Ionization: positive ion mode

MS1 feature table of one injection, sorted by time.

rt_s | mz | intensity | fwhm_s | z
1151 | 388.838 | 3.1e1 | 5 | -
1151 | 359.825 | 2.5e1 | 4 | -
1151 | 339.810 | 5.0e1 | 12 | -
1152 | 258.885 | 3.2e1 | 6 | -
1152 | 302.853 | 2.4e1 | 12 | -
1152 | 361.810 | 2.4e1 | 4 | -
1152 | 382.832 | 6.9e1 | 9 | -
1153 | 385.835 | 4.7e1 | 6 | -
1153 | 381.838 | 4.1e1 | 4 | -
1153 | 265.863 | 2.4e1 | 2 | -
1154 | 248.863 | 2.3e1 | 7 | -
1154 | 386.841 | 5.2e1 | 5 | -
1154 | 259.852 | 3.0e1 | 3 | -
1155 | 380.834 | 6.0e1 | 6 | -
1155 | 131.930 | 2.4e1 | 11 | -
1155 | 385.839 | 3.8e1 | 5 | -
1155 | 338.815 | 2.7e1 | 4 | -
1156 | 343.811 | 4.3e1 | 7 | -
1156 | 185.984 | 3.6e1 | 17 | -
1156 | 126.966 | 2.6e1 | 6 | -
1156 | 339.814 | 5.1e1 | 6 | -
1156 | 144.962 | 3.9e1 | 26 | -
1156 | 306.885 | 2.4e1 | 8 | -
1157 | 345.811 | 4.0e1 | 4 | -
1157 | 381.839 | 3.6e1 | 4 | -
1157 | 298.085 | 2.6e1 | 5 | -
1158 | 338.812 | 2.5e1 | 4 | -
1158 | 125.965 | 5.0e1 | 13 | -
1158 | 385.832 | 4.4e1 | 4 | -
1159 | 382.838 | 6.0e1 | 6 | -
1159 | 341.812 | 5.1e1 | 3 | -
1160 | 340.812 | 3.8e1 | 5 | -
1160 | 144.959 | 3.1e1 | 10 | -
1160 | 178.987 | 2.6e1 | 6 | -
1161 | 385.838 | 4.2e1 | 9 | -
1161 | 381.832 | 3.8e1 | 13 | -
1161 | 336.817 | 2.8e1 | 2 | -
1162 | 343.807 | 3.8e1 | 5 | -
1162 | 489.742 | 3.4e1 | 5 | -
1162 | 117.979 | 2.9e1 | 7 | -
1162 | 380.838 | 6.4e1 | 8 | -
1162 | 345.806 | 4.1e1 | 5 | -
1163 | 344.805 | 3.3e1 | 8 | -
1163 | 339.810 | 4.9e1 | 3 | -
1163 | 223.066 | 4.3e1 | 7 | -
1163 | 146.958 | 3.2e1 | 3 | -
1165 | 147.942 | 7.5e1 | 8 | -
1165 | 342.813 | 4.1e1 | 7 | -
1165 | 246.864 | 2.7e1 | 5 | -
1165 | 306.885 | 2.6e1 | 4 | -
1165 | 259.850 | 2.9e1 | 5 | -
1166 | 142.960 | 4.8e1 | 6 | -
1166 | 103.962 | 3.3e1 | 23 | -
1167 | 265.870 | 2.3e1 | 4 | -
